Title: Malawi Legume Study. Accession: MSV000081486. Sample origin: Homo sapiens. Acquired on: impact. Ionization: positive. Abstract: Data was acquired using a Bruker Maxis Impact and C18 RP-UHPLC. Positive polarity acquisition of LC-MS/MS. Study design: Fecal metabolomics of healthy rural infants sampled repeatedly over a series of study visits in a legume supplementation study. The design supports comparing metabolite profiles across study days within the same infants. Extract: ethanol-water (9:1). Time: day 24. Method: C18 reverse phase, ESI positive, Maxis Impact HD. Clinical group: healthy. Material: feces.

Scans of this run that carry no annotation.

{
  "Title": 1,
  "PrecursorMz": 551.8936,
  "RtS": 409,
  "peakList": [[175.1349,1.000],[244.1591,0.737],[285.0721,0.737],[303.2008,0.921],[305.2293,0.816],[412.9656,0.737],[449.3102,0.790],[462.2728,0.737],[508.0162,0.790],[549.3025,0.974]]
}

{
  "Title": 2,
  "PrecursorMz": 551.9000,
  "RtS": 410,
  "peakList": [[101.0966,1.000],[175.1350,0.559],[186.1277,0.796],[237.1261,0.746],[244.1655,0.559],[291.2150,0.712],[437.8633,0.813],[488.2207,0.644],[520.7185,0.576],[549.2158,0.661]]
}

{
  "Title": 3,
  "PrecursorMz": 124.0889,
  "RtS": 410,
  "peakList": [[83.0613,0.029],[84.0444,0.023],[107.0539,0.013],[115.9636,0.013],[124.0878,1.000]]
}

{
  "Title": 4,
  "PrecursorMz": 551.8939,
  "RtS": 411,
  "peakList": [[117.0914,0.660],[157.1093,0.434],[175.1360,0.651],[186.1271,1.000],[215.1496,0.698],[230.7879,0.368],[233.1736,0.425],[244.1558,0.340],[244.1932,0.349],[318.1765,0.406]]
}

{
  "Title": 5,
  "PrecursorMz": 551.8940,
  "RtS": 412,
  "peakList": [[117.0914,1.000],[123.0383,0.268],[157.1053,0.509],[175.1355,0.322],[186.1259,0.428],[204.1584,0.312],[215.1456,0.268],[233.1761,0.312],[423.2430,0.303],[549.2990,0.491]]
}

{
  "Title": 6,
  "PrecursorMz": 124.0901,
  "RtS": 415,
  "peakList": [[81.0778,0.018],[83.0584,0.051],[90.0035,0.021],[102.9671,0.013],[108.0838,0.015],[116.9697,0.021],[124.0870,1.000]]
}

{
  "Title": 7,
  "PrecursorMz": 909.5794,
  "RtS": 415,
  "peakList": [[140.0670,0.103],[522.3733,0.092],[815.6163,0.274],[831.6064,0.099],[854.7810,0.120],[863.5858,0.096],[864.5599,0.099],[905.6570,0.103],[906.6304,0.127],[909.5799,1.000]]
}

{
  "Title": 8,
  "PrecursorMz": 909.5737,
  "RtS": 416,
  "peakList": [[87.0437,0.054],[191.9035,0.056],[295.1463,0.056],[813.2639,0.057],[813.6042,0.086],[863.5773,0.167],[897.2059,0.063],[905.6201,0.155],[906.6055,0.125],[909.5749,1.000]]
}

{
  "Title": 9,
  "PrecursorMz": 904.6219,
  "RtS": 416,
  "peakList": [[87.0441,1.000],[133.0270,0.257],[261.1237,0.199],[264.2760,0.240],[272.8434,0.187],[505.0492,0.205],[713.5773,0.211],[805.5024,0.175],[863.5641,0.357],[904.6234,0.930]]
}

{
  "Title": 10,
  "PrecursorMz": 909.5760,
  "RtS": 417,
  "peakList": [[153.0542,0.046],[299.1568,0.050],[310.1570,0.048],[408.9337,0.057],[600.2569,0.064],[805.5328,0.062],[863.5893,0.058],[905.6354,0.093],[906.6185,0.065],[909.5754,1.000]]
}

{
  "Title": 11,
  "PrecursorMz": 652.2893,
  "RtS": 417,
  "peakList": [[140.0167,0.135],[170.0472,0.122],[222.0674,0.091],[337.1021,1.000],[338.1097,0.609],[508.5089,0.176],[509.4604,0.140],[509.5123,0.231],[649.5311,0.091],[652.2915,0.127]]
}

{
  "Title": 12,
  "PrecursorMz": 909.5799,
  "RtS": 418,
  "peakList": [[198.0968,0.061],[437.2112,0.071],[787.4091,0.063],[805.5142,0.069],[863.5853,0.111],[905.6225,0.136],[906.6294,0.186],[907.5311,0.061],[907.6332,0.085],[909.5784,1.000]]
}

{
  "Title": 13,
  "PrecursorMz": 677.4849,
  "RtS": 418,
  "peakList": [[184.0747,0.207],[326.3034,0.188],[337.1040,0.336],[365.1289,0.256],[520.5146,0.201],[536.5287,0.315],[537.4932,0.265],[538.5151,1.000],[539.5233,0.370],[677.4810,0.546]]
}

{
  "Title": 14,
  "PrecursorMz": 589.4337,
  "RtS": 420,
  "peakList": [[128.1053,0.085],[131.0667,0.116],[302.1606,0.088],[313.2696,0.088],[337.1114,0.083],[343.1632,0.251],[468.3375,0.077],[519.2571,0.146],[545.7814,0.074],[589.4304,1.000]]
}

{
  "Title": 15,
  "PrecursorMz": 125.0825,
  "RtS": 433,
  "peakList": [[84.0552,0.126],[84.9590,0.148],[125.0835,1.000]]
}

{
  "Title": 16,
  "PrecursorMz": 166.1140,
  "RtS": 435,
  "peakList": [[84.0438,0.085],[85.0383,0.077],[107.0571,0.107],[108.0679,0.103],[124.0881,1.000],[125.0819,0.290],[126.0837,0.103],[141.0680,0.120],[148.0872,0.090],[162.0000,0.090]]
}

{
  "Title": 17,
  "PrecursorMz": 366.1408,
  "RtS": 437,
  "peakList": [[87.0457,0.267],[243.0957,0.311],[264.9675,0.267],[282.9003,0.378],[306.0987,0.333],[323.1987,0.278],[323.2910,0.400],[347.2437,0.300],[347.3055,0.278],[366.1456,1.000]]
}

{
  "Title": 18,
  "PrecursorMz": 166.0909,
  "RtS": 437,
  "peakList": [[82.0234,0.030],[83.0628,0.040],[84.0424,0.026],[107.0635,0.041],[124.0053,0.043],[124.0878,1.000],[125.0758,0.104],[148.0832,0.068]]
}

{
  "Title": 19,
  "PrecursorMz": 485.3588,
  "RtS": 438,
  "peakList": [[162.0220,0.092],[256.0901,0.086],[313.2740,0.237],[341.1950,0.104],[341.2989,0.086],[342.2967,0.092],[343.1844,0.077],[343.3148,0.089],[482.3195,0.107],[485.3575,1.000]]
}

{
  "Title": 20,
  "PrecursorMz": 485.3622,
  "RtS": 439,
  "peakList": [[117.0807,0.046],[141.1314,0.038],[175.1497,0.042],[236.9639,0.041],[296.0018,0.042],[311.2450,0.051],[313.2660,0.047],[341.3019,0.065],[428.2466,0.058],[485.3580,1.000]]
}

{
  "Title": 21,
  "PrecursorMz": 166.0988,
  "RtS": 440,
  "peakList": [[80.9471,0.042],[123.0999,0.054],[124.0874,0.772],[125.0819,0.094],[126.0768,0.038],[148.0951,0.098],[166.0956,1.000]]
}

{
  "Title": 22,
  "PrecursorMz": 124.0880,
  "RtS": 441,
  "peakList": [[92.9496,0.018],[107.0590,0.016],[115.9654,0.016],[116.9563,0.011],[124.0872,1.000]]
}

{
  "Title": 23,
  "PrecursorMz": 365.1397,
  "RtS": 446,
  "peakList": [[142.0713,0.071],[158.9639,0.073],[191.0065,0.061],[192.9797,0.078],[197.1087,0.061],[321.1466,0.108],[339.1182,0.064],[347.2597,0.086],[347.3224,0.066],[365.1345,1.000]]
}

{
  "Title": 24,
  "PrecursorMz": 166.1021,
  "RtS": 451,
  "peakList": [[83.0584,0.058],[107.0574,0.042],[107.0847,0.061],[109.0411,0.058],[123.0932,0.071],[124.0877,1.000],[125.0726,0.066],[125.0913,0.074],[150.0647,0.063],[166.0983,0.989]]
}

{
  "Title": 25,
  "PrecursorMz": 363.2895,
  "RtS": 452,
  "peakList": [[80.9468,0.074],[85.1019,0.065],[163.1123,0.089],[199.1071,0.083],[200.0547,0.080],[209.0755,0.083],[250.9786,0.083],[289.1507,0.074],[302.1476,0.086],[363.2892,1.000]]
}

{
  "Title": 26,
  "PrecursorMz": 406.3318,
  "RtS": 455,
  "peakList": [[109.1018,0.063],[120.0098,0.100],[170.0321,0.065],[220.0806,0.077],[337.3419,0.081],[360.3235,0.146],[361.3222,0.065],[382.1223,0.063],[404.3002,0.081],[406.3365,1.000]]
}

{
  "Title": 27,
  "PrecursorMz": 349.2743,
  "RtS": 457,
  "peakList": [[82.9462,0.065],[126.0938,0.083],[164.9777,0.093],[166.1185,0.058],[184.0747,0.040],[224.1374,0.060],[265.1322,0.071],[265.2693,0.055],[277.1383,0.076],[349.2721,1.000]]
}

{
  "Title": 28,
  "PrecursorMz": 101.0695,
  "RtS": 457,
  "peakList": [[98.0093,0.111],[101.0713,1.000]]
}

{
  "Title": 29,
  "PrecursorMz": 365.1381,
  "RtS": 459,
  "peakList": [[82.0279,0.053],[95.0860,0.051],[97.0625,0.049],[146.1053,0.051],[192.0916,0.095],[240.1152,0.053],[266.1137,0.053],[304.2016,0.072],[339.2305,0.072],[365.1410,1.000]]
}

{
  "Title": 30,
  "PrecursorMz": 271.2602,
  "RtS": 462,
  "peakList": [[85.0961,0.492],[136.0989,0.492],[188.0576,0.407],[189.1251,0.627],[204.9803,0.492],[214.1329,0.508],[230.1428,1.000],[231.1266,0.542],[245.0610,0.407],[269.7466,0.440]]
}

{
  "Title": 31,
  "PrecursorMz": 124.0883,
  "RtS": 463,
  "peakList": [[83.0597,0.008],[106.0637,0.010],[108.0647,0.007],[124.0876,1.000]]
}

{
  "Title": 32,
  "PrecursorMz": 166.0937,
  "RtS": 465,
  "peakList": [[81.0421,0.030],[85.0408,0.036],[107.0628,0.036],[123.0393,0.023],[124.0873,1.000],[125.0768,0.032],[125.1120,0.037],[127.0532,0.041],[148.0707,0.045],[148.0934,0.042]]
}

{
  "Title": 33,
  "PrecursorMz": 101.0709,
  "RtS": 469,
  "peakList": [[83.0845,0.050],[101.0722,1.000]]
}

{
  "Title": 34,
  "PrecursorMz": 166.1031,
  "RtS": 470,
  "peakList": [[84.0436,0.050],[84.0602,0.044],[94.0670,0.040],[107.0587,0.067],[120.0793,0.040],[124.0876,1.000],[125.0555,0.052],[125.0880,0.092],[148.0909,0.087],[150.0640,0.038]]
}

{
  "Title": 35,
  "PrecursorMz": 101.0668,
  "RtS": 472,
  "peakList": [[83.0838,1.000],[89.0044,0.470]]
}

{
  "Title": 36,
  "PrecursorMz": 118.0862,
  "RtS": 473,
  "peakList": [[104.9374,0.036],[118.0862,1.000]]
}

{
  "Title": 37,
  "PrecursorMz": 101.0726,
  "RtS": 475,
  "peakList": [[79.9990,0.059],[83.0832,0.096],[101.0707,1.000]]
}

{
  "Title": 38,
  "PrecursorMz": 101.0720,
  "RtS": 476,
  "peakList": [[83.0844,0.092],[101.0714,1.000]]
}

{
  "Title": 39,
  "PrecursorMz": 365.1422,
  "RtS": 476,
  "peakList": [[80.9499,0.044],[90.9730,0.050],[162.9977,0.048],[192.1955,0.043],[218.0103,0.055],[226.9473,0.103],[238.8805,0.052],[241.2821,0.096],[243.0995,0.077],[365.1381,1.000]]
}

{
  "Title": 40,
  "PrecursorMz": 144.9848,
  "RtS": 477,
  "peakList": [[85.0406,0.111],[86.0471,0.101],[103.0536,0.108],[121.9660,1.000],[122.9648,0.067],[124.9614,0.074],[129.0275,0.071],[131.9643,0.219],[144.9867,0.155]]
}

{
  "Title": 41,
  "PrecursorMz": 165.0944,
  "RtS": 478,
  "peakList": [[84.9601,0.066],[109.1028,0.058],[123.0935,0.046],[124.0869,1.000],[125.0749,0.109]]
}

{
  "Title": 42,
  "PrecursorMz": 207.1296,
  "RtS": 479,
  "peakList": [[82.9514,0.071],[115.8903,0.062],[123.0549,0.065],[124.0857,0.080],[148.0875,0.102],[156.0222,0.069],[165.1126,0.370],[166.0963,0.111],[190.9904,0.067],[207.1263,1.000]]
}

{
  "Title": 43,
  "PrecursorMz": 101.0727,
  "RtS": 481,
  "peakList": [[84.0452,0.061],[95.9506,0.044],[98.0083,0.059],[101.0702,1.000]]
}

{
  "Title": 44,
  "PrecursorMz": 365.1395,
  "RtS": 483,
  "peakList": [[195.1409,0.031],[219.1398,0.032],[226.9500,0.042],[237.1105,0.032],[262.1544,0.031],[263.1313,0.036],[305.2551,0.032],[324.1705,0.034],[347.0230,0.032],[365.1386,1.000]]
}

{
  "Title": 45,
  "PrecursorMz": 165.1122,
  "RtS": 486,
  "peakList": [[83.0567,0.034],[84.0438,0.034],[112.8419,0.059],[124.0886,1.000],[125.0717,0.125],[125.9959,0.029],[146.0810,0.048],[148.0897,0.032],[163.1727,0.050],[165.1130,0.412]]
}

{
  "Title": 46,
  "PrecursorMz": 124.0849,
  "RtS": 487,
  "peakList": [[79.0547,0.007],[83.0611,0.023],[94.9001,0.006],[124.0885,1.000]]
}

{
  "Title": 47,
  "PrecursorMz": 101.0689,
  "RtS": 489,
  "peakList": [[83.0778,0.057],[88.9792,0.051],[98.0064,0.051],[101.0715,1.000]]
}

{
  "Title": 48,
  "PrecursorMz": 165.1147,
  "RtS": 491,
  "peakList": [[84.0467,0.106],[107.0656,0.046],[122.0710,0.032],[124.0679,0.072],[124.0892,1.000],[125.0733,0.104],[148.0889,0.108],[165.1126,0.535]]
}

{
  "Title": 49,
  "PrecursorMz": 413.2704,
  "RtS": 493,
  "peakList": [[80.9478,0.096],[109.1054,0.094],[123.0809,0.056],[137.1339,0.056],[179.1065,0.068],[207.1218,0.054],[301.1345,0.047],[366.8087,0.066],[411.2361,0.122],[413.2683,1.000]]
}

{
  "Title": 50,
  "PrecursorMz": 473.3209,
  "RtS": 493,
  "peakList": [[249.0699,0.375],[305.1341,0.295],[306.1363,0.190],[361.1938,1.000],[362.1997,0.287],[417.2572,0.330],[418.2655,0.102],[471.2814,0.096],[471.3337,0.306],[473.3246,0.826]]
}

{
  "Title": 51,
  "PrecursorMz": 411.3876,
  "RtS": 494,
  "peakList": [[90.9756,0.072],[109.1020,1.000],[110.1018,0.072],[127.1317,0.063],[169.0504,0.072],[295.8879,0.075],[344.9495,0.066],[358.2811,0.092],[393.2091,0.069],[409.2294,0.112]]
}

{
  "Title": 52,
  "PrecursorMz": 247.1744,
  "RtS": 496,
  "peakList": [[107.0642,0.096],[107.9672,0.127],[124.0885,1.000],[147.9368,0.058],[148.0932,0.089],[165.1188,0.086],[189.0740,0.079],[206.1446,0.058],[214.1329,0.100],[230.0882,0.072]]
}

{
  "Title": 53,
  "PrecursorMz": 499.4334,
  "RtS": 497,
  "peakList": [[87.0467,0.073],[175.1221,0.073],[184.8899,0.115],[255.1231,0.070],[269.1674,0.080],[362.9289,0.100],[453.7636,0.073],[481.4094,0.100],[497.3878,0.073],[499.4331,1.000]]
}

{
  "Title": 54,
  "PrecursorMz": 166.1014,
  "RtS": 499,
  "peakList": [[81.0398,0.024],[97.0664,0.024],[119.0880,0.026],[124.0889,1.000],[125.0928,0.028],[126.0547,0.027],[148.0704,0.030],[148.0914,0.056],[149.0725,0.028],[166.0999,0.919]]
}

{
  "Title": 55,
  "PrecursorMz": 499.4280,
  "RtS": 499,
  "peakList": [[123.0464,0.110],[152.0030,0.097],[210.0677,0.094],[242.8506,0.100],[283.2430,0.094],[284.8247,0.100],[457.2380,0.104],[497.2814,0.117],[497.3850,0.104],[499.4335,1.000]]
}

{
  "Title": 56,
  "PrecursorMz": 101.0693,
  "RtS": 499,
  "peakList": [[83.0895,0.101],[101.0720,1.000]]
}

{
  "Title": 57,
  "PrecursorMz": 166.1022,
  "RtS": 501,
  "peakList": [[107.0611,0.038],[108.0558,0.025],[124.0891,0.853],[125.0767,0.071],[125.0915,0.077],[126.1503,0.017],[148.0856,0.090],[150.0612,0.019],[151.0097,0.041],[166.1005,1.000]]
}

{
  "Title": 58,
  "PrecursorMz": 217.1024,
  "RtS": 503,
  "peakList": [[80.9492,0.431],[96.0794,0.077],[148.0905,0.130],[160.0797,0.053],[162.1090,0.053],[176.0855,0.064],[176.1227,0.067],[186.1079,0.067],[215.0937,0.087],[217.1053,1.000]]
}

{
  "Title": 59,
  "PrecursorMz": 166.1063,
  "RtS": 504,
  "peakList": [[81.0440,0.033],[83.0646,0.040],[84.0440,0.048],[99.0540,0.033],[107.0614,0.032],[124.0885,1.000],[125.0720,0.135],[125.0950,0.075],[134.0204,0.040],[148.0904,0.055]]
}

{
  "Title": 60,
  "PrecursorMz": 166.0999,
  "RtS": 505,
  "peakList": [[83.0635,0.030],[107.0166,0.014],[107.0563,0.022],[124.0539,0.020],[124.0882,0.608],[125.0832,0.069],[148.0866,0.050],[149.0874,0.018],[149.1228,0.015],[166.1006,1.000]]
}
